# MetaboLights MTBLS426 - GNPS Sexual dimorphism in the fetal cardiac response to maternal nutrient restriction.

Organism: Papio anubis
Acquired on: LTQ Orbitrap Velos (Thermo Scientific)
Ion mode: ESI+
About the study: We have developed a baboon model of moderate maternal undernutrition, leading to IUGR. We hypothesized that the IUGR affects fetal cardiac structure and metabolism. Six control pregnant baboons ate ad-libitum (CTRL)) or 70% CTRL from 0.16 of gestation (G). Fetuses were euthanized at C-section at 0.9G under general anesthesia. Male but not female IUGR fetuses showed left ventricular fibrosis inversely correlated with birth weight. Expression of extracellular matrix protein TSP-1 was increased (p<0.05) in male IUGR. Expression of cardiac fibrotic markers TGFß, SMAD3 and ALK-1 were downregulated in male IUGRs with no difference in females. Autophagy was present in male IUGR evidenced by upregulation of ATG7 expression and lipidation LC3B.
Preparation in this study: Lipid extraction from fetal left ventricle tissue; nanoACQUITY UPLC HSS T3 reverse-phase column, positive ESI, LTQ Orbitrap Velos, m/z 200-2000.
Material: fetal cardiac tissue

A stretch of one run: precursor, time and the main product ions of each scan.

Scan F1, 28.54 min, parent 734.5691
(184.0043, 100) (340.2719, 3) (494.3945, 23) (496.6512, 2) (549.6519, 4) (562.6058, 3) (611.5011, 3) (620.4184, 2) (634.6039, 6) (636.5753, 4) (654.6931, 2) (675.5988, 3) (691.7353, 2) (706.6065, 3) (716.5264, 20) (717.5492, 5)

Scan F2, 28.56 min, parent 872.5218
(184.1065, 10) (392.4413, 12) (483.5481, 5) (604.5584, 6) (687.8370, 16) (700.7385, 6) (712.5897, 7) (716.5530, 6) (731.8003, 13) (749.6847, 7) (754.7225, 20) (766.7780, 7) (782.8173, 13) (812.8429, 11) (813.7047, 16) (822.7736, 8) (829.7034, 9) (836.7066, 14) (838.8657, 11) (840.7054, 7) (854.7076, 100) (855.6637, 5)

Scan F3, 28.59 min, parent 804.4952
(184.0768, 21) (313.3857, 19) (364.3556, 21) (491.4851, 11) (611.6470, 11) (614.6536, 8) (618.6119, 8) (619.6438, 34) (621.6878, 18) (627.6249, 9) (645.7313, 15) (663.7558, 54) (698.7100, 7) (743.6237, 7) (744.7125, 8) (745.6748, 84) (752.7021, 12) (768.7756, 21) (770.7820, 19) (772.6829, 13) (786.0970, 11) (786.7188, 100)

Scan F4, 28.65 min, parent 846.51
(184.0070, 14) (341.2858, 15) (390.3719, 27) (439.5104, 7) (605.4529, 6) (660.7257, 8) (661.6918, 15) (669.6079, 6) (674.6258, 9) (686.6592, 9) (687.6849, 10) (690.5535, 8) (705.5936, 59) (728.6459, 11) (786.7703, 6) (787.6322, 13) (792.7072, 6) (796.6913, 8) (810.7156, 18) (812.7206, 10) (814.5680, 10) (828.6039, 100)

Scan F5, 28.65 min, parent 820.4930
(125.0005, 3) (129.0544, 2) (151.1117, 4) (173.0809, 25) (184.0732, 100) (185.0774, 3) (186.0773, 2) (201.0754, 2) (219.0862, 4) (266.2844, 6) (341.3019, 2) (364.2605, 10) (637.4848, 11) (679.4896, 6)

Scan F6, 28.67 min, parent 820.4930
(184.0531, 8) (314.1899, 3) (342.1974, 4) (364.3135, 58) (431.3445, 3) (439.3951, 3) (457.4224, 5) (536.4915, 5) (550.5342, 4) (554.3719, 3) (580.5431, 5) (582.5502, 8) (617.6029, 3) (635.6606, 14) (679.6041, 20) (715.7922, 3) (761.6755, 14) (777.6124, 6) (784.7260, 9) (788.7550, 3) (802.6586, 100) (803.5343, 3)

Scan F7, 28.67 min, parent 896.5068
(99.0436, 10) (109.1011, 5) (125.0560, 3) (155.0101, 3) (173.0806, 10) (184.0732, 51) (227.1279, 3) (267.2719, 4) (310.3110, 9) (341.3045, 25) (395.3153, 8) (439.3419, 100) (451.3414, 13) (485.3486, 6) (547.5380, 3) (583.3802, 4) (625.4074, 10) (695.4837, 3) (713.4919, 19) (749.3990, 18) (808.4660, 4) (837.4769, 11)

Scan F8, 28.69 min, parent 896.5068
(341.3972, 57) (439.3578, 100) (451.4736, 14) (453.3701, 11) (465.5328, 9) (485.4356, 21) (562.4971, 13) (580.5396, 17) (583.5430, 12) (598.2897, 13) (640.5030, 9) (706.5676, 8) (724.5200, 36) (755.5687, 59) (778.7208, 10) (796.6329, 10) (836.9668, 20) (837.6240, 70) (838.6473, 8) (853.7138, 8) (864.6790, 9) (878.6417, 41)

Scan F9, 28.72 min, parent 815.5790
(183.9860, 12) (576.5097, 2) (631.6547, 3) (657.7123, 3) (675.6381, 22) (757.6899, 4) (773.7019, 2) (780.7069, 10) (798.6646, 100)

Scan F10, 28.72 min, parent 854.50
(124.9999, 3) (164.0086, 4) (184.0732, 100) (341.3029, 4) (345.2035, 5) (391.2109, 2) (443.2525, 5) (583.3930, 2) (625.4062, 33) (643.4172, 8) (671.4840, 10) (677.4748, 3) (679.4913, 3) (695.4867, 11) (705.3708, 4) (713.4951, 24) (723.3836, 39) (731.5134, 5) (748.4174, 6) (766.4258, 9) (793.4689, 5) (811.4723, 9)

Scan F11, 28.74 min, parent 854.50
(184.0123, 7) (345.2607, 7) (614.4667, 7) (669.7332, 8) (693.6392, 5) (695.5786, 17) (713.7065, 29) (724.5800, 5) (730.6166, 5) (731.6342, 20) (748.6296, 20) (766.6309, 15) (775.6788, 5) (777.7928, 5) (793.5928, 21) (794.6586, 6) (795.5978, 45) (811.6226, 98) (818.7481, 27) (820.7220, 8) (836.6232, 100) (837.7489, 5)

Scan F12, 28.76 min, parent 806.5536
(184.0297, 75) (412.3603, 7) (466.3916, 9) (534.4872, 8) (566.6021, 9) (621.6944, 18) (623.7047, 9) (634.7567, 10) (650.6285, 15) (656.6146, 9) (665.6776, 21) (688.6501, 21) (706.7268, 28) (747.6474, 63) (748.7675, 12) (756.9358, 9) (770.8607, 9) (771.7880, 18) (772.7322, 44) (774.7532, 13) (788.7216, 100) (789.7684, 8)

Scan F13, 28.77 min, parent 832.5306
(155.0107, 3) (184.0732, 100) (185.0775, 3) (215.1433, 2) (255.1742, 4) (297.1843, 2) (299.1997, 3) (310.3097, 3) (315.1954, 3) (340.2281, 3) (341.3047, 36) (358.2377, 4) (395.3160, 4) (603.4243, 5) (639.4968, 2) (657.5087, 12) (673.5045, 3) (691.5145, 6) (743.4681, 3) (744.4742, 9)

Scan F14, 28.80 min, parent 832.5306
(184.0521, 5) (233.0833, 4) (310.2844, 6) (341.3123, 28) (464.4050, 6) (573.5063, 100) (591.5385, 42) (655.5908, 19) (657.6541, 9) (673.5924, 47) (691.6153, 49) (696.4984, 19) (714.5289, 27) (744.6204, 8) (771.6377, 4) (773.6774, 6) (778.6891, 5) (780.5682, 14) (789.6591, 5) (796.6031, 37) (798.6157, 65) (814.5973, 96)

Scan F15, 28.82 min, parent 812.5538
(183.9627, 38) (431.3051, 2) (572.2421, 9) (627.6057, 15) (629.7035, 11) (640.6043, 3) (653.6596, 10) (671.5620, 24) (712.6196, 2) (714.6069, 4) (751.4875, 3) (752.5601, 7) (753.5618, 70) (754.6194, 5) (762.6497, 2) (768.5461, 3) (769.5702, 6) (776.6536, 14) (779.7474, 3) (780.6403, 4) (794.6151, 100) (795.6530, 5)

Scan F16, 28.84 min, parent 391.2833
(113.1420, 16) (148.9966, 100) (166.9414, 28) (195.1313, 5) (247.0762, 3) (251.2484, 3) (261.1703, 10) (262.1340, 3) (278.0832, 2) (279.2038, 91) (305.2675, 4) (312.8727, 4) (359.2940, 2) (362.1906, 2) (373.3937, 18) (374.3078, 8) (383.3943, 3)

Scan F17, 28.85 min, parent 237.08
(116.9679, 48) (134.9785, 6) (195.0359, 100) (237.0828, 12)

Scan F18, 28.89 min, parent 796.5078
(184.0055, 13) (389.2521, 9) (390.3179, 24) (405.3766, 2) (407.2709, 33) (433.3849, 3) (530.3125, 7) (556.4895, 5) (573.5413, 5) (611.6613, 6) (637.6174, 3) (654.7023, 2) (655.6030, 26) (656.3303, 3) (698.6803, 2) (737.5317, 22) (752.7786, 3) (753.7003, 3) (760.6810, 15) (777.9809, 6) (778.6271, 100) (779.6710, 4)

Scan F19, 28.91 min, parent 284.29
(69.1035, 9) (111.9603, 4) (115.9866, 27) (153.1003, 6) (169.0132, 6) (180.1401, 3) (184.0451, 5) (185.1541, 10) (199.1596, 5) (200.1446, 11) (206.0305, 4) (214.0872, 18) (224.1266, 7) (225.1581, 29) (228.1925, 4) (239.3042, 12) (242.2220, 7) (243.0645, 47) (261.0652, 11) (266.2507, 100) (267.2027, 59) (282.0060, 14)

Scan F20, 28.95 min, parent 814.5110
(183.9871, 21) (185.0822, 3) (291.1964, 5) (341.3701, 5) (390.3340, 5) (556.2188, 2) (574.3492, 5) (591.5131, 13) (629.6393, 16) (655.5781, 8) (673.5795, 100) (674.5129, 4) (714.6602, 6) (753.5004, 3) (754.5864, 11) (755.5871, 12) (770.6535, 11) (771.6075, 6) (778.5443, 15) (780.6413, 5) (795.9223, 16) (796.6566, 90)

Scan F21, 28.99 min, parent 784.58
(183.9950, 100) (185.0469, 2) (185.9405, 2) (504.5178, 3) (599.6541, 27) (601.8366, 5) (642.8290, 2) (643.6374, 6) (661.8672, 2) (676.9065, 3) (686.6694, 4) (687.7230, 2) (717.9837, 2) (724.7971, 6) (725.6616, 16) (726.7236, 3) (734.6466, 3) (740.5439, 4) (741.5239, 3) (752.6861, 3) (766.6297, 30) (767.6254, 5)

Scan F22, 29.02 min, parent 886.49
(120.9661, 11) (164.0086, 16) (184.0730, 100) (341.3055, 10) (369.7776, 5) (443.2531, 17) (461.3229, 33) (465.6825, 5) (513.3529, 9) (527.3711, 35) (555.3640, 23) (559.2980, 17) (560.6105, 5) (567.3560, 5) (573.3746, 6) (585.3754, 53) (599.3923, 16) (602.3443, 5) (603.3882, 9) (625.3450, 5) (683.3555, 25) (703.4903, 12)

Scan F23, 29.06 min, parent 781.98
(184.0406, 100) (216.0942, 25) (298.2482, 15) (391.9141, 35) (433.0565, 21) (467.8978, 6) (499.4534, 16) (533.6955, 55) (574.7253, 93) (581.5558, 24) (599.7369, 18) (640.7176, 12) (641.7288, 9) (657.7515, 5) (675.2335, 97) (683.8535, 6) (699.5756, 26) (716.4058, 46) (722.6378, 37) (723.6750, 69) (763.7352, 18) (764.7158, 13)

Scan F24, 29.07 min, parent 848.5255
(95.0855, 3) (98.9842, 3) (121.0646, 6) (124.9994, 3) (129.0546, 4) (147.0806, 3) (149.0599, 4) (155.0098, 4) (159.0804, 4) (163.0752, 6) (173.0807, 11) (177.0906, 7) (184.0732, 100) (205.0861, 6) (248.1282, 14) (294.3151, 16) (297.1338, 10) (341.3050, 18) (392.2925, 12) (395.3157, 6) (563.3940, 6) (688.4192, 5)

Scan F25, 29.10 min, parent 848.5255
(392.3473, 55) (448.4005, 11) (457.2971, 16) (466.3170, 9) (533.4937, 8) (545.5691, 8) (563.5153, 10) (571.5268, 13) (577.5470, 7) (658.5594, 11) (663.7630, 9) (674.6069, 7) (676.5804, 14) (686.5356, 7) (688.5468, 39) (694.5707, 16) (707.6069, 49) (730.6816, 13) (732.5945, 9) (812.6608, 19) (814.7557, 11) (830.6570, 100)

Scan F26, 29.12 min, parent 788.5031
(184.0550, 69) (289.1777, 9) (307.2151, 11) (325.2543, 9) (364.3325, 45) (373.3084, 14) (389.3255, 13) (391.4116, 8) (407.3165, 17) (425.3580, 11) (478.2696, 10) (512.4299, 6) (530.3657, 9) (548.4711, 14) (603.6876, 22) (647.6763, 22) (700.5224, 8) (729.7380, 11) (736.6517, 17) (752.6631, 8) (754.6656, 100) (770.6476, 83)

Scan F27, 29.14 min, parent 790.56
(184.0079, 17) (605.6554, 20) (649.7490, 3) (660.6046, 2) (690.6788, 2) (754.7445, 6) (756.6379, 5) (772.6838, 100)

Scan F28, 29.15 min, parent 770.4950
(125.0000, 3) (129.0546, 6) (133.0649, 4) (161.1320, 3) (175.1477, 3) (184.0731, 100) (189.1271, 3) (199.1114, 2) (201.0915, 2) (203.1433, 3) (217.1222, 9) (249.1480, 2) (266.2841, 18) (279.2684, 3) (289.1798, 7) (297.1848, 7) (307.1524, 2) (315.1951, 12) (364.2603, 9) (389.2311, 6) (407.2424, 25) (629.4756, 4)

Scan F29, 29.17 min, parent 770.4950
(183.9746, 16) (266.3302, 3) (289.2614, 3) (307.3008, 2) (315.3316, 3) (364.3187, 38) (389.3121, 15) (407.3353, 88) (438.5348, 2) (469.3918, 6) (487.2355, 2) (530.3292, 6) (585.7903, 3) (629.0280, 4) (629.6451, 36) (711.7313, 4) (726.7786, 6) (734.6644, 28) (752.6524, 100) (753.7153, 3)

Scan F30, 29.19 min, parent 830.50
(183.9902, 25) (339.3940, 5) (341.3306, 7) (392.4332, 6) (439.3914, 4) (548.3871, 11) (590.5385, 6) (653.6132, 12) (655.6617, 5) (671.6379, 23) (674.5881, 4) (689.6171, 37) (742.6446, 19) (758.7993, 5) (770.8215, 5) (771.6733, 14) (776.7080, 5) (778.6678, 5) (794.6440, 24) (796.6617, 14) (812.7258, 100) (813.7299, 5)

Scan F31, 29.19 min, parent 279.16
(94.9303, 27) (109.1008, 34) (121.8399, 19) (137.0959, 24) (149.0234, 100) (199.1345, 19) (219.8449, 21)

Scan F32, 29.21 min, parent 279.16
(89.0800, 3) (139.0236, 4) (147.1300, 8) (149.0318, 42) (151.1668, 4) (163.1131, 4) (167.1090, 9) (203.2386, 4) (205.0983, 100) (205.8720, 4) (209.1324, 4) (219.2682, 4) (223.2689, 5) (233.2614, 7) (237.1736, 12) (237.9752, 3) (243.2577, 6) (247.2793, 2) (253.0952, 6) (261.2866, 33) (262.2289, 2) (269.2427, 3)

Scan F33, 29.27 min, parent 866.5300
(341.3821, 22) (342.2946, 16) (439.3589, 10) (481.4406, 23) (534.5082, 13) (535.5022, 17) (564.4543, 10) (565.5723, 18) (573.6207, 23) (579.5845, 14) (604.4369, 10) (658.5420, 14) (670.6676, 20) (676.6473, 14) (681.8040, 18) (688.6337, 16) (706.6194, 19) (725.6965, 47) (807.6906, 22) (830.7688, 18) (834.6761, 9) (848.6278, 100)

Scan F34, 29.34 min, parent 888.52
(341.3949, 26) (425.4882, 8) (465.5017, 10) (588.5920, 10) (604.5093, 10) (650.6715, 8) (656.6786, 13) (670.7106, 9) (680.5469, 8) (685.7329, 12) (703.8067, 14) (729.6055, 9) (734.6310, 9) (742.6716, 13) (747.6522, 45) (770.6850, 9) (828.8612, 12) (829.8078, 16) (852.6613, 11) (854.7866, 13) (856.6509, 16) (870.7454, 100)

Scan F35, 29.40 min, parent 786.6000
(183.9922, 100) (364.3967, 6) (518.3945, 2) (522.3896, 2) (530.3030, 2) (601.6524, 24) (603.5986, 2) (614.6332, 3) (632.6374, 2) (645.5609, 20) (663.6846, 3) (688.3966, 2) (727.8041, 5) (742.7414, 2) (743.5992, 8) (750.5089, 2) (752.4623, 3) (754.6408, 3) (767.9976, 3) (768.6359, 32) (769.8445, 2)

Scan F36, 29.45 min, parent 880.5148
(99.0441, 6) (129.0542, 4) (147.8325, 3) (155.0110, 4) (155.0824, 3) (173.0809, 34) (184.0732, 100) (201.0747, 4) (203.1788, 3) (267.1104, 3) (341.3044, 14) (375.7659, 3) (392.2927, 13) (408.9885, 3) (439.3415, 20) (490.4338, 3) (695.4841, 3) (697.5010, 26) (739.5163, 4) (740.0128, 3) (793.4635, 6) (821.4929, 9)

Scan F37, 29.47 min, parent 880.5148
(184.0381, 9) (294.2993, 10) (341.3141, 36) (392.3392, 89) (439.3855, 37) (507.4478, 7) (521.5500, 7) (564.1486, 11) (580.5145, 15) (620.6862, 7) (695.7595, 12) (697.6935, 7) (720.3862, 14) (721.6930, 8) (739.6475, 36) (793.6635, 19) (821.5292, 60) (836.9237, 9) (844.6275, 26) (846.8077, 7) (848.7349, 7) (862.6996, 100)

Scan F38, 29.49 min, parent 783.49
(184.0059, 100) (185.0643, 16) (298.2784, 6) (533.9441, 10) (534.6762, 8) (574.9449, 25) (575.6130, 37) (582.5599, 7) (598.6385, 4) (599.7247, 7) (600.7350, 15) (642.7308, 8) (675.4724, 14) (676.2496, 37) (700.6127, 5) (707.6182, 5) (717.3130, 9) (723.6522, 32) (724.5783, 50) (725.5733, 7) (765.6925, 25) (774.8169, 6)

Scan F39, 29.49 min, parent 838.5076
(124.9996, 2) (184.0732, 100) (339.1951, 2) (341.3050, 5) (655.4905, 48) (655.6204, 2) (679.4919, 5) (697.5021, 18) (779.4843, 9) (795.4759, 2)

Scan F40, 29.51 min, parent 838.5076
(184.1290, 8) (341.2883, 4) (554.3330, 3) (572.3582, 3) (653.5981, 31) (655.6016, 15) (661.7175, 3) (679.5854, 16) (697.6084, 93) (698.2897, 6) (715.7018, 4) (738.5876, 6) (777.5507, 5) (778.7112, 9) (779.6194, 85) (780.6169, 5) (794.6306, 5) (795.5968, 21) (802.7115, 26) (804.6797, 3) (806.6931, 2) (820.6617, 100)

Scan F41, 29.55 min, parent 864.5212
(341.3481, 71) (439.3873, 69) (453.4897, 15) (479.5013, 19) (533.4911, 74) (545.4946, 26) (559.4876, 20) (563.5276, 42) (571.5151, 52) (577.5420, 48) (656.5483, 40) (657.5905, 12) (668.5180, 43) (674.4882, 27) (682.4938, 18) (686.5754, 23) (694.5877, 19) (700.4885, 13) (704.5177, 32) (718.5476, 16) (723.6099, 68) (846.6102, 100)

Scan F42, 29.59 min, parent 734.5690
(184.0302, 100) (466.3737, 2) (468.7739, 2) (476.3930, 5) (494.3773, 29) (562.8187, 2) (580.5489, 4) (601.6379, 2) (611.5229, 2) (634.5369, 11) (636.5513, 7) (676.3631, 2) (678.8525, 2) (691.5573, 3) (706.8345, 3) (716.7023, 25) (717.7012, 5)

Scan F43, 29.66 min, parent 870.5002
(184.1455, 17) (390.3818, 19) (586.6158, 11) (632.6195, 9) (667.6855, 14) (680.8331, 11) (685.7108, 45) (692.5403, 24) (710.5533, 25) (724.6553, 21) (726.5064, 18) (729.6216, 30) (734.6410, 10) (782.6594, 9) (810.6938, 18) (811.6739, 55) (812.8005, 29) (827.7297, 42) (834.6710, 21) (836.8536, 12) (838.8804, 12) (852.6694, 100)

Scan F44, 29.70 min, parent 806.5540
(184.0237, 100) (534.5007, 3) (621.5938, 6) (623.6603, 6) (650.5317, 51) (662.7300, 6) (665.6268, 8) (676.5582, 5) (688.5332, 19) (689.6514, 4) (706.6209, 59) (718.6098, 11) (746.6682, 9) (747.5852, 21) (748.6245, 5) (756.7406, 7) (770.6406, 12) (771.7047, 42) (772.6592, 95) (774.6909, 4) (788.6697, 97) (789.7454, 6)

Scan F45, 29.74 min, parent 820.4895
(146.9818, 2) (151.1119, 2) (173.0808, 24) (184.0733, 100) (185.0764, 3) (201.0763, 3) (219.0858, 4) (260.1114, 2) (266.2819, 3) (298.0133, 2) (364.2598, 7) (637.4807, 17) (661.4821, 3) (679.4913, 11) (739.7445, 2) (761.4587, 3) (777.4625, 4)

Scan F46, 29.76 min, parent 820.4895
(184.0741, 10) (201.1438, 5) (266.3051, 5) (313.3101, 6) (364.2814, 64) (431.3917, 6) (439.4529, 4) (457.3795, 5) (536.3151, 7) (582.5065, 5) (635.6669, 24) (637.5693, 4) (679.7116, 27) (722.3414, 7) (734.6304, 4) (760.6569, 7) (761.6630, 34) (777.7422, 9) (784.6147, 11) (788.7078, 5) (802.6508, 100) (803.5181, 6)

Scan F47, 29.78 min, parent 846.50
(183.9797, 27) (341.3738, 9) (390.2625, 41) (439.4058, 14) (448.3286, 12) (562.4667, 7) (608.4739, 6) (661.6735, 18) (669.6301, 5) (686.6096, 8) (702.4916, 5) (705.6655, 24) (728.5820, 10) (785.6852, 6) (786.5958, 10) (787.5958, 14) (796.6680, 7) (810.5970, 14) (812.5905, 9) (814.5698, 7) (828.5592, 100) (829.6978, 8)

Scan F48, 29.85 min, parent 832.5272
(184.0861, 13) (341.3358, 28) (493.4606, 6) (573.5482, 36) (591.5571, 40) (655.6247, 23) (657.6262, 5) (673.6720, 39) (676.5757, 6) (678.5685, 11) (691.6652, 45) (696.5661, 18) (714.5861, 11) (732.6389, 10) (773.6799, 6) (778.8002, 9) (780.7354, 14) (789.5953, 7) (796.6603, 49) (797.7873, 10) (798.7015, 73) (814.6616, 100)

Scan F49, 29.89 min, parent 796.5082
(183.9612, 9) (315.2236, 3) (364.3217, 2) (389.3613, 5) (390.3202, 18) (405.3120, 3) (407.2683, 32) (433.4006, 3) (530.3689, 3) (556.3764, 5) (573.5753, 2) (611.5140, 6) (637.5869, 4) (655.5934, 28) (696.6001, 2) (735.6662, 3) (737.6769, 10) (746.5828, 2) (752.6993, 2) (760.5714, 12) (778.5850, 100) (779.6942, 3)

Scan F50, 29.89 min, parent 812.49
(184.0733, 100) (185.0767, 3) (207.9982, 2) (629.4756, 16) (671.4857, 3) (753.4668, 13)

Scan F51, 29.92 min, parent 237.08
(116.9679, 100) (134.9785, 8) (152.9897, 3) (195.0359, 77) (237.0804, 9)

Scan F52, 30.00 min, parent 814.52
(184.0241, 22) (341.3394, 9) (390.3936, 8) (392.4385, 3) (574.3982, 7) (591.5501, 4) (629.6982, 12) (655.6366, 14) (658.6492, 3) (673.6094, 76) (674.6523, 6) (753.5974, 4) (754.6273, 15) (755.6530, 10) (762.7130, 3) (770.5319, 4) (771.6121, 3) (778.6327, 20) (780.6806, 14) (795.8185, 9) (796.6647, 100) (797.3625, 4)

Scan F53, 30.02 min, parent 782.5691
(184.0647, 100) (496.5581, 3) (574.7518, 4) (597.6752, 2) (599.6982, 13) (641.6857, 15) (675.3740, 5) (682.6686, 2) (716.2700, 2) (722.8123, 9) (723.6880, 74) (724.5893, 4) (764.6743, 19) (765.5139, 6) (774.3182, 4)

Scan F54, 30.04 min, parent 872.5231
(184.1602, 6) (341.3895, 7) (392.4057, 26) (466.4956, 6) (481.4705, 8) (687.8180, 15) (712.7762, 5) (724.6553, 5) (731.6913, 19) (754.7902, 9) (804.6978, 6) (812.8624, 13) (813.8128, 11) (814.8338, 8) (822.7294, 8) (829.6458, 6) (836.6856, 21) (838.8170, 6) (840.7719, 10) (854.6815, 100) (855.8320, 7) (863.8729, 5)

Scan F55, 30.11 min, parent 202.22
(116.0879, 2) (142.1001, 100) (142.9860, 20) (144.1112, 5) (160.0147, 4) (161.0500, 17) (184.2363, 13) (185.0558, 42)

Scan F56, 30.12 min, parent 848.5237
(95.0859, 3) (121.0649, 3) (129.0544, 4) (137.0600, 3) (149.0596, 3) (155.0100, 5) (159.0802, 3) (163.0752, 6) (173.0808, 5) (177.0912, 5) (184.0732, 100) (205.0855, 5) (248.1279, 19) (262.1419, 3) (266.1369, 3) (279.1236, 3) (294.3155, 18) (297.1330, 6) (341.3047, 27) (392.2923, 9) (395.3154, 3) (688.4101, 4)

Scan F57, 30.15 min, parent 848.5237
(341.3346, 28) (390.2909, 10) (391.2891, 8) (392.3328, 60) (439.4350, 12) (448.3076, 18) (457.3452, 15) (466.2178, 11) (479.5032, 7) (571.5792, 13) (658.6009, 11) (663.6443, 10) (670.6793, 8) (676.5275, 14) (688.5468, 95) (702.5522, 21) (707.5817, 36) (730.5327, 9) (732.6752, 14) (812.7054, 12) (814.5895, 15) (830.6029, 100)

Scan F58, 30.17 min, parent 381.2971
(135.1652, 6) (139.0315, 9) (193.2051, 10) (233.1612, 9) (243.0124, 6) (246.2188, 5) (247.1941, 6) (284.2500, 6) (295.2907, 15) (299.2685, 11) (307.1937, 17) (311.3250, 6) (317.3068, 7) (321.3269, 32) (323.1799, 9) (325.3408, 18) (339.1891, 10) (345.2741, 20) (351.0775, 16) (362.7041, 19) (363.3150, 100) (364.3913, 7)

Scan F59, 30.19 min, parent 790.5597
(184.0128, 20) (605.6597, 28) (649.6709, 4) (650.5686, 16) (690.5795, 42) (754.6970, 3) (772.6573, 100) (773.3002, 3)

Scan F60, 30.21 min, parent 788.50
(184.0136, 99) (184.9627, 5) (307.1684, 8) (364.3562, 22) (389.3242, 4) (407.3741, 10) (416.3286, 5) (425.3837, 9) (430.2821, 5) (434.3126, 6) (478.4189, 7) (548.3951, 11) (603.6519, 36) (647.7162, 17) (670.6444, 4) (729.7301, 12) (736.7018, 6) (752.6881, 8) (754.6835, 11) (756.7192, 10) (769.6095, 4) (770.6676, 100)

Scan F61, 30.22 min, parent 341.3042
(95.0853, 33) (97.1010, 14) (103.0752, 5) (109.1010, 22) (111.1167, 6) (117.0909, 3) (121.1012, 2) (123.1168, 10) (125.0963, 1) (135.1168, 2) (137.1325, 4) (139.1118, 1) (149.1324, 1) (151.1482, 1) (163.1482, 1) (173.1538, 1) (201.1850, 1) (215.2009, 1) (249.2580, 1) (267.2684, 3) (285.2789, 16) (341.3048, 100)

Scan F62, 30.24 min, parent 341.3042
(81.0438, 20) (83.1178, 12) (85.0833, 6) (95.0459, 27) (97.0666, 31) (99.1353, 2) (109.0626, 28) (111.0773, 17) (123.0394, 23) (125.1259, 6) (137.0491, 16) (149.1879, 3) (151.0968, 8) (165.1096, 4) (179.2064, 3) (193.2210, 3) (201.2043, 3) (249.2355, 13) (267.2310, 51) (285.3163, 100) (323.2769, 3)

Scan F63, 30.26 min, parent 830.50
(184.0017, 24) (341.4127, 8) (349.3300, 4) (390.4156, 5) (392.4591, 7) (439.3772, 7) (548.4774, 5) (645.6525, 5) (650.6014, 5) (653.6609, 17) (658.6810, 6) (662.8162, 4) (671.6822, 12) (674.6496, 5) (689.6465, 31) (702.6076, 10) (771.7676, 7) (780.5034, 5) (794.6771, 25) (796.7474, 9) (798.8231, 6) (812.7007, 100)
